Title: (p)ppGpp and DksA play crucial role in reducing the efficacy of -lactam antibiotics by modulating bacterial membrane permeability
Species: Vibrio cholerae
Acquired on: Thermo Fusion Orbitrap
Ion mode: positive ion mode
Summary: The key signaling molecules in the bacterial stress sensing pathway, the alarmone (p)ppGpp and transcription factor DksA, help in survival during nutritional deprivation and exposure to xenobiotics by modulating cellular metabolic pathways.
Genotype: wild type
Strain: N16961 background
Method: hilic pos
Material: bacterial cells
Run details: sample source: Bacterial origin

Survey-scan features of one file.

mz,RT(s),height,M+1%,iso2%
452.3220,403,9.2e3,-,-
133.0860,403,8.9e3,-,-
118.0944,403,8.8e3,-,-
444.6993,403,8.7e3,-,-
96.0445,403,8.2e3,-,-
251.9811,403,8.2e3,-,-
103.1231,403,7.7e3,-,-
124.0870,403,7.2e3,-,-
460.6732,403,6.7e3,-,-
466.6993,403,6.6e3,-,-
235.1904,403,6.5e3,-,-
307.1906,403,6.4e3,-,-
630.1685,404,7.6e4,-,-
163.1329,404,7.1e4,13,-
180.9040,404,3.5e4,-,-
371.3157,404,2.0e4,-,-
175.1329,404,1.7e4,-,-
72.0445,404,1.7e4,-,-
213.2074,404,1.7e4,-,-
297.2399,404,1.6e4,-,-
107.0704,404,1.5e4,-,-
125.0710,404,1.1e4,-,-
404.6991,404,1.0e4,-,-
418.6757,404,1.0e4,-,-
81.0700,404,8.9e3,-,-
111.1169,404,8.6e3,-,-
136.1050,404,8.2e3,-,-
126.0550,404,7.2e3,-,-
248.8285,404,7.2e3,-,-
146.1652,406,2.9e4,-,-
272.8080,406,1.8e4,-,-
118.0994,406,1.7e4,-,-
277.2652,406,1.7e4,-,-
408.7409,406,1.7e4,-,-
390.7693,406,1.3e4,-,-
145.1084,406,1.3e4,-,-
330.7664,406,1.1e4,-,-
122.0713,406,9.7e3,-,-
255.2431,406,8.5e3,-,-
309.2466,406,6.7e3,-,-
